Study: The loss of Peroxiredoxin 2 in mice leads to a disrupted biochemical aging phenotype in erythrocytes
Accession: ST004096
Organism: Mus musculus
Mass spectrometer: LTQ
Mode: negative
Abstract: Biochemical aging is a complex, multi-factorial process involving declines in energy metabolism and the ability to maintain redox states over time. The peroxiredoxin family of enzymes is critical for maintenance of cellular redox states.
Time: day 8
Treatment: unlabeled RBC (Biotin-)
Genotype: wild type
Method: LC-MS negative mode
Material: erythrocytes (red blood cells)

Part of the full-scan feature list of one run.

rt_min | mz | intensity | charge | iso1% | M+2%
1.20 | 344.3 | 1.4e3 | - | - | -
1.20 | 333.2 | 1.3e3 | - | - | -
1.20 | 261.1 | 2.0e3 | - | - | -
1.20 | 266.6 | 1.2e3 | - | - | -
1.21 | 252.2 | 1.4e3 | - | - | -
1.21 | 308.0 | 1.2e3 | - | - | -
1.22 | 206.2 | 2.0e3 | - | - | -
1.22 | 291.2 | 1.4e3 | - | - | -
1.22 | 326.6 | 1.2e3 | - | - | -
1.23 | 490.9 | 2.3e3 | - | - | -
1.23 | 280.2 | 1.6e3 | - | - | -
1.23 | 289.1 | 1.1e3 | - | - | -
1.23 | 275.2 | 1.6e3 | - | - | -
1.23 | 646.1 | 1.4e3 | - | - | -
1.23 | 493.0 | 1.2e3 | - | - | -
1.23 | 355.0 | 1.2e3 | - | - | -
1.23 | 500.2 | 1.1e3 | - | - | -
1.24 | 320.5 | 2.8e3 | 1 | 28 | -
1.25 | 160.2 | 2.0e3 | - | - | -
1.25 | 296.2 | 1.2e3 | - | - | -
1.26 | 180.1 | 8.2e3 | - | - | -
1.26 | 316.4 | 2.1e3 | - | - | -
1.26 | 307.2 | 1.5e3 | - | - | -
1.26 | 235.0 | 1.8e3 | - | - | -
1.27 | 242.1 | 4.6e3 | - | - | -
1.27 | 258.6 | 1.8e3 | - | - | -
1.27 | 303.3 | 1.7e3 | - | - | -
1.27 | 447.1 | 1.6e3 | 1 | 26 | -
1.27 | 304.1 | 1.4e3 | - | - | -
1.27 | 374.5 | 1.2e3 | - | - | -
1.27 | 247.0 | 1.1e3 | - | - | -
1.28 | 111.2 | 3.6e3 | - | - | -
1.28 | 533.0 | 2.4e3 | 1 | 22 | -
1.29 | 396.5 | 3.3e3 | - | - | -
1.29 | 458.6 | 1.7e3 | - | - | -
1.29 | 252.5 | 1.6e3 | - | - | -
1.29 | 267.3 | 1.2e3 | - | - | -
1.29 | 150.3 | 1.4e4 | - | - | -
1.29 | 181.1 | 6.0e3 | - | - | -
1.29 | 272.8 | 1.8e3 | - | - | -
